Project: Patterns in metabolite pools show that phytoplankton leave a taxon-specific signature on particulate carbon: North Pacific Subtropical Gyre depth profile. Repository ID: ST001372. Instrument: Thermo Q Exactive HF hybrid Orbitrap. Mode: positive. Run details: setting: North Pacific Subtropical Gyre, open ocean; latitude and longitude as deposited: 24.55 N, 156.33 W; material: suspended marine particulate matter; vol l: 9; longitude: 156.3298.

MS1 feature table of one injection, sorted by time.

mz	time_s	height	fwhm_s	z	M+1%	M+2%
295.166	143	5.1e4	4	-	-	-
94.546	143	1.7e5	17	-	-	-
197.117	143	4.0e4	24	-	-	-
151.092	143	5.4e4	13	-	-	-
210.019	143	4.0e4	52	-	-	-
96.081	144	1.3e5	157	-	-	-
180.575	144	6.0e4	5	-	-	-
211.131	144	4.3e4	4	-	-	-
171.138	144	1.8e5	8	-	-	-
189.149	144	1.3e5	7	-	-	-
116.107	144	9.5e4	11	-	-	-
214.115	145	6.3e4	4	-	-	-
183.988	145	6.1e4	3	-	-	-
171.102	145	5.8e4	5	-	-	-
347.168	145	9.0e4	4	-	-	-
142.052	146	7.3e4	6	-	-	-
111.045	146	5.5e5	1	-	-	-
231.116	146	4.1e5	2	-	-	-
123.056	146	4.1e5	21	-	-	-
113.024	146	3.9e5	2	-	-	-
115.039	146	3.1e5	1	-	-	-
145.050	146	2.9e5	1	-	-	-
109.029	146	2.9e5	1	-	-	-
129.055	146	2.6e5	1	-	-	-
259.148	146	1.5e5	66	-	-	-
141.055	146	1.1e5	2	-	-	-
157.086	146	1.0e5	71	-	-	-
131.071	146	6.5e4	7	-	-	-
185.117	146	5.9e4	54	-	-	-
240.181	146	5.6e4	2	-	-	-
273.127	146	5.5e4	108	-	-	-
132.102	146	4.9e4	4	-	-	-
150.085	146	4.6e4	3	-	-	-
140.071	146	4.5e4	7	-	-	-
217.107	146	4.2e4	17	-	-	-
137.096	146	3.9e4	4	-	-	-
265.155	147	8.5e4	5	-	-	-
180.575	147	5.9e4	5	-	-	-
141.984	147	4.1e4	29	-	-	-
159.969	147	2.4e5	129	-	-	-
159.011	147	1.9e5	3	-	-	-
147.067	147	1.3e5	2	-	-	-
226.053	147	1.3e5	145	-	-	-
200.038	147	1.3e5	2	-	-	-
120.981	147	1.0e5	2	-	-	-
183.989	147	8.7e4	2	-	-	-
187.133	147	7.3e4	11	-	-	-
171.006	147	5.7e4	44	-	-	-
153.128	147	5.4e4	44	-	-	-
230.065	147	4.9e4	27	-	-	-
144.138	147	4.7e4	27	-	-	-
153.040	147	4.2e4	6	-	-	-
241.217	147	4.1e4	70	-	-	-
190.073	147	8.5e4	4	-	-	-
119.086	147	5.8e4	160	-	-	-
135.117	147	5.2e4	16	-	-	-
110.522	148	1.4e5	3	-	-	-
170.093	149	2.7e5	153	-	-	-
248.051	149	7.2e4	131	-	-	-
111.045	150	4.0e5	1	-	-	-
113.024	150	3.2e5	2	-	-	-
109.029	150	2.4e5	1	-	-	-
115.039	150	1.9e5	1	-	-	-
145.050	150	1.5e5	1	-	-	-
171.102	150	7.9e4	9	-	-	-
152.057	150	9.6e4	4	-	-	-
183.989	150	5.9e4	4	-	-	-
238.130	151	4.7e4	102	-	-	-
110.522	151	1.3e5	4	-	-	-
180.575	151	4.1e4	3	-	-	-
269.211	151	4.0e4	41	-	-	-
141.047	152	3.1e5	1	-	-	-
129.055	152	2.9e5	1	-	-	-
99.045	152	2.8e5	1	-	-	-
145.050	152	2.7e5	1	-	-	-
115.039	152	2.7e5	1	-	-	-
126.055	152	1.5e5	1	-	-	-
97.029	152	9.0e4	2	-	-	-
214.115	152	6.0e4	3	-	-	-
113.035	152	4.1e4	7	-	-	-
142.052	153	6.4e4	2	-	-	-
118.098	153	6.2e4	101	-	-	-
119.046	153	5.2e4	134	-	-	-
185.140	153	8.3e4	141	-	-	-
120.024	153	5.3e4	142	-	-	-
180.574	153	4.6e4	5	-	-	-
245.186	153	1.1e5	6	-	-	-
295.166	154	6.1e4	5	-	-	-
183.988	154	5.6e4	2	-	-	-
105.066	154	4.9e4	114	-	-	-
142.052	155	6.6e4	3	-	-	-
214.064	155	5.5e4	2	-	-	-
291.163	155	4.0e4	3	-	-	-
110.522	155	1.6e5	4	-	-	-
113.024	156	2.8e5	2	-	-	-
127.050	156	2.2e5	4	-	-	-
200.973	156	7.7e4	136	-	-	-
161.056	156	7.1e4	132	-	-	-
171.102	156	7.0e4	2	-	-	-
99.014	156	4.5e4	40	-	-	-
359.134	156	4.5e4	9	-	-	-
165.091	156	4.3e4	14	-	-	-
290.160	156	2.8e5	4	-	-	-
214.115	156	5.5e4	3	-	-	-
206.068	156	7.2e4	4	-	-	-
127.050	158	1.7e5	1	-	-	-
110.522	158	1.4e5	5	-	-	-
142.052	158	5.6e4	6	-	-	-
171.102	158	5.1e4	2	-	-	-
98.014	158	3.9e4	10	-	-	-
180.575	159	5.1e4	5	-	-	-
157.061	159	4.0e4	61	-	-	-
123.117	160	9.7e4	11	-	-	-
214.064	160	7.3e4	3	-	-	-
142.052	160	6.6e4	3	-	-	-
151.112	160	4.7e4	58	-	-	-
180.575	160	4.1e4	2	-	-	-
171.102	161	5.5e4	11	-	-	-
101.035	161	5.2e4	158	-	-	-
129.055	161	4.8e4	9	-	-	-
190.119	161	4.4e4	108	-	-	-
180.574	161	4.4e4	7	-	-	-
127.051	162	2.1e5	8	-	-	-
183.988	162	4.9e4	2	-	-	-
142.052	163	5.7e4	4	-	-	-
303.142	163	1.8e5	4	-	-	-
287.190	163	4.0e4	4	-	-	-
298.186	164	1.2e5	4	-	-	-
281.160	164	1.1e5	4	-	-	-
110.522	164	1.4e5	3	-	-	-
384.223	164	1.3e5	6	-	-	-
326.218	164	1.1e5	4	-	-	-
339.166	164	6.4e4	5	-	-	-
361.147	164	2.4e5	5	1	17	-
214.064	164	6.8e4	4	-	-	-
356.192	165	2.1e5	5	1	15	-
170.985	165	6.0e4	124	-	-	-
444.163	165	4.8e4	4	-	-	-
209.154	165	4.2e4	73	-	-	-
183.989	165	5.5e4	4	-	-	-
229.155	166	5.4e4	6	-	-	-
371.228	167	7.0e4	4	-	-	-
393.210	167	5.0e4	3	-	-	-
416.286	167	4.5e4	4	-	-	-
388.255	167	1.1e5	4	-	-	-
92.035	168	9.6e4	152	-	-	-
142.051	168	5.4e4	8	-	-	-
400.255	168	5.1e4	7	-	-	-
183.989	168	4.6e4	4	-	-	-
122.045	168	4.0e4	74	-	-	-
141.066	168	9.5e4	137	-	-	-
372.223	169	8.9e4	7	-	-	-
110.522	169	1.7e5	5	-	-	-
127.051	169	2.6e5	62	-	-	-
154.061	169	5.4e4	131	-	-	-
214.116	169	4.9e4	2	-	-	-
142.052	170	5.7e4	6	-	-	-
377.179	170	1.2e5	7	-	-	-
284.140	170	1.1e5	4	-	-	-
180.575	170	4.2e4	6	-	-	-
185.104	171	5.2e4	133	-	-	-
102.067	171	1.0e5	146	-	-	-
159.077	171	1.0e5	131	-	-	-
183.989	171	4.7e4	4	-	-	-
237.170	171	4.4e4	11	-	-	-
110.522	172	1.4e5	3	-	-	-
355.197	172	6.1e4	7	-	-	-
122.060	172	4.0e4	40	-	-	-
180.575	172	4.0e4	6	-	-	-
96.056	172	6.5e4	168	-	-	-
111.045	172	3.4e5	1	-	-	-
141.047	172	2.4e5	2	-	-	-
129.055	172	2.0e5	1	-	-	-
115.039	172	2.0e5	1	-	-	-
145.050	172	1.7e5	2	-	-	-
169.123	172	1.1e5	60	-	-	-
141.055	172	6.1e4	21	-	-	-
97.029	172	4.3e4	8	-	-	-
173.118	172	4.2e4	4	-	-	-
174.088	174	1.0e5	137	-	-	-
115.123	174	5.6e4	82	-	-	-
131.118	174	5.0e4	97	-	-	-
183.989	174	5.2e4	3	-	-	-
110.522	175	1.5e5	3	-	-	-
356.192	175	1.2e5	7	-	-	-
339.166	175	5.0e4	8	-	-	-
123.044	175	4.1e4	3	-	-	-
183.988	176	5.3e4	2	-	-	-
110.522	176	1.4e5	2	-	-	-
255.232	176	6.2e4	174	-	-	-
142.052	176	4.4e4	3	-	-	-
197.154	177	5.3e4	116	-	-	-
90.056	177	4.5e5	131	-	-	-
91.051	177	1.4e5	145	-	-	-
384.223	177	9.8e4	6	-	-	-
134.064	177	4.5e4	18	-	-	-
128.107	178	2.8e5	275	-	-	-
153.091	178	1.1e5	144	-	-	-
156.113	178	9.9e4	159	-	-	-
189.135	178	4.7e4	77	-	-	-
120.056	178	4.3e4	153	-	-	-
195.088	178	2.3e5	244	-	-	-
132.085	178	1.8e5	129	-	-	-
266.160	178	6.2e5	4	1	12	-
171.102	178	7.0e4	10	-	-	-
130.050	178	6.1e4	149	-	-	-
144.139	178	4.0e4	28	-	-	-
99.045	179	3.6e5	5	-	-	-
292.176	179	5.7e4	4	-	-	-
180.575	179	5.2e4	7	-	-	-
184.540	179	4.7e4	20	-	-	-
104.035	179	1.4e5	116	-	-	-
123.044	179	4.0e4	3	-	-	-
110.522	180	1.3e5	1	-	-	-
159.031	180	1.2e5	148	-	-	-
132.077	180	8.8e4	155	-	-	-
142.996	180	5.5e4	142	-	-	-
196.550	180	4.7e4	7	-	-	-
187.119	180	4.2e4	78	-	-	-
208.191	180	2.5e5	5	-	-	-
214.064	180	7.0e4	21	-	-	-
147.113	180	3.9e4	11	-	-	-
107.071	181	1.8e5	13	-	-	-
151.092	181	5.2e4	3	-	-	-
213.283	181	4.4e4	13	-	-	-
214.902	181	4.1e4	9	-	-	-
100.040	181	3.7e5	158	-	-	-
164.137	181	1.6e5	17	-	-	-
180.160	181	1.0e5	5	-	-	-
359.134	181	4.8e4	17	-	-	-
183.988	181	4.8e4	6	-	-	-
134.045	181	1.9e5	119	-	-	-
243.183	181	8.2e4	6	-	-	-
162.088	181	5.3e4	60	-	-	-
104.090	181	5.2e4	88	-	-	-
289.129	182	1.0e5	7	-	-	-
196.091	182	2.7e5	6	1	18	-
218.073	182	6.3e4	5	-	-	-
217.107	182	4.1e4	13	-	-	-
447.348	183	2.9e5	193	1	31	-
150.085	183	1.9e5	6	-	-	-
214.115	183	7.8e4	9	-	-	-
145.097	183	1.9e5	140	-	-	-
188.103	183	1.1e5	104	-	-	-
142.051	183	4.3e4	7	-	-	-
146.093	184	1.1e5	131	-	-	-
183.989	184	5.6e4	6	-	-	-
171.102	184	5.5e4	5	-	-	-
179.093	184	5.9e5	118	1	10	-
100.059	184	5.4e4	136	-	-	-
130.069	184	5.3e4	92	-	-	-
148.080	184	4.2e4	88	-	-	-
146.129	185	6.3e4	137	-	-	-
216.097	185	1.9e5	49	-	-	-
110.522	185	1.4e5	6	-	-	-
129.055	185	6.7e4	4	-	-	-
186.088	186	1.3e5	131	-	-	-
173.092	186	7.5e4	108	-	-	-
170.129	186	6.8e4	97	-	-	-
180.575	186	4.2e4	6	-	-	-
133.097	186	3.5e5	128	-	-	-
115.087	186	3.2e5	165	-	-	-
156.077	186	2.2e5	166	-	-	-
171.077	186	5.9e4	73	-	-	-
96.069	186	3.9e4	66	-	-	-
120.085	186	4.3e4	122	-	-	-
197.104	187	2.5e5	149	-	-	-
166.098	187	8.9e4	165	-	-	-
171.102	187	5.7e4	6	-	-	-
226.975	188	5.5e4	90	-	-	-
113.071	189	6.1e5	169	-	-	-
127.087	189	5.1e5	150	-	-	-
137.082	189	2.6e5	163	-	-	-
113.024	189	2.5e5	1	-	-	-
95.086	189	2.2e5	25	-	-	-
111.056	189	1.7e5	172	-	-	-
102.075	189	1.3e5	170	-	-	-
200.038	189	1.1e5	1	-	-	-
149.092	189	1.0e5	120	-	-	-
161.092	189	7.6e4	92	-	-	-
129.055	189	7.6e4	4	-	-	-
211.119	189	7.2e4	90	-	-	-
152.082	189	7.0e4	145	-	-	-
175.072	189	6.6e4	119	-	-	-
159.113	189	6.6e4	130	-	-	-
157.109	189	6.1e4	139	-	-	-
183.989	189	5.6e4	5	-	-	-
160.072	189	4.9e4	108	-	-	-
153.066	189	4.7e4	99	-	-	-
230.065	189	4.4e4	44	-	-	-
141.055	189	4.2e4	2	-	-	-
100.088	189	5.4e5	156	-	-	-
116.082	189	3.0e5	171	-	-	-
129.103	189	2.7e5	149	-	-	-
133.061	189	2.6e5	153	-	-	-
106.050	189	2.2e5	138	-	-	-
118.050	189	2.0e5	142	-	-	-
163.072	189	1.6e5	124	-	-	-
130.134	189	1.4e5	159	-	-	-
95.061	189	1.3e5	163	-	-	-
439.102	189	8.5e4	5	-	-	-
120.066	189	8.2e4	131	-	-	-
184.108	189	8.0e4	138	-	-	-
177.087	189	5.9e4	89	-	-	-
149.056	189	5.8e4	123	-	-	-
102.056	189	5.9e5	170	-	-	-
104.071	189	4.0e5	160	-	-	-
176.103	190	6.2e4	137	-	-	-
123.092	190	4.8e4	145	-	-	-
214.064	191	5.9e4	2	-	-	-
107.061	191	8.4e4	157	-	-	-
221.170	191	7.7e4	5	-	-	-
91.059	192	5.1e4	123	-	-	-
142.051	192	4.1e4	5	-	-	-
144.077	192	1.6e5	170	-	-	-
98.097	192	5.8e4	158	-	-	-
135.077	192	2.0e5	145	-	-	-
155.093	192	1.4e5	160	-	-	-
92.071	192	4.9e4	67	-	-	-
129.020	192	4.3e4	9	-	-	-
171.102	193	5.3e4	4	-	-	-
216.096	193	1.6e5	9	-	-	-
214.115	193	6.7e4	16	-	-	-
334.140	193	8.0e4	5	-	-	-
143.045	194	6.2e4	146	-	-	-
130.061	195	1.6e5	156	-	-	-
393.153	195	8.6e4	4	-	-	-
137.108	196	4.3e4	77	-	-	-
284.140	196	5.2e4	4	-	-	-
180.575	196	4.0e4	8	-	-	-
202.997	197	4.0e4	4	-	-	-
142.052	197	4.9e4	5	-	-	-
180.575	198	4.0e4	5	-	-	-
433.532	198	7.8e4	21	-	-	-
123.044	198	7.3e4	6	-	-	-
111.081	198	4.9e4	6	-	-	-
142.052	198	4.6e4	4	-	-	-
129.128	199	3.9e4	12	-	-	-
168.077	199	8.1e4	148	-	-	-
172.072	199	6.2e4	129	-	-	-
97.077	200	6.4e5	186	-	-	-
109.077	200	4.9e5	166	1	8	-
144.113	200	3.5e5	156	-	-	-
181.109	200	1.3e5	146	-	-	-
174.124	200	9.7e4	122	-	-	-
169.109	200	7.2e4	134	-	-	-
182.093	200	5.3e4	136	-	-	-
113.108	200	4.7e5	153	-	-	-
139.098	200	3.4e5	165	-	-	-
167.129	200	3.2e5	152	-	-	-
172.108	200	2.7e5	136	-	-	-
158.093	200	2.6e5	160	-	-	-
130.098	200	2.4e5	165	-	-	-
152.118	200	2.0e5	163	-	-	-
169.145	200	1.7e5	155	-	-	-
154.098	200	1.4e5	164	-	-	-
131.045	200	1.3e5	164	-	-	-
168.113	200	1.2e5	142	-	-	-
163.098	200	8.3e4	136	-	-	-
171.124	200	5.4e4	67	-	-	-
132.113	200	5.3e4	138	-	-	-
148.087	200	5.0e4	119	-	-	-
186.124	200	5.0e4	121	-	-	-
158.129	200	4.0e4	119	-	-	-
218.975	201	5.2e4	22	-	-	-
313.129	201	8.7e4	5	-	-	-
216.096	201	1.5e5	7	-	-	-
153.077	201	6.2e4	164	-	-	-
183.124	202	1.4e5	155	-	-	-
98.080	202	3.9e4	58	-	-	-
433.030	203	2.7e5	48	-	-	-
109.029	205	6.4e5	1	-	-	-
113.024	205	4.5e5	2	-	-	-
145.050	205	3.8e5	1	-	-	-
231.117	205	3.5e5	1	-	-	-
141.047	205	2.3e5	2	-	-	-
126.055	205	1.7e5	2	-	-	-
97.029	205	1.0e5	3	-	-	-
180.160	205	7.1e4	5	-	-	-
171.102	205	6.9e4	13	-	-	-
144.066	205	6.6e4	5	-	-	-
140.071	205	6.1e4	2	-	-	-
173.118	205	5.9e4	5	-	-	-
142.051	205	5.9e4	4	-	-	-
131.071	205	5.1e4	16	-	-	-
138.055	205	4.8e4	6	-	-	-
240.181	205	4.5e4	13	-	-	-
132.102	205	4.4e4	3	-	-	-
199.133	205	4.1e4	9	-	-	-
133.086	205	3.9e4	3	-	-	-
142.061	206	8.7e4	146	-	-	-
181.050	206	8.6e4	7	-	-	-
183.989	206	5.9e4	4	-	-	-
171.088	206	4.3e4	122	-	-	-
167.028	206	4.8e5	4	1	6	-
164.043	206	5.6e4	8	-	-	-
129.122	207	6.1e4	70	-	-	-
150.026	207	4.0e4	17	-	-	-
208.156	207	3.9e4	67	-	-	-
99.092	207	3.9e5	162	-	-	-
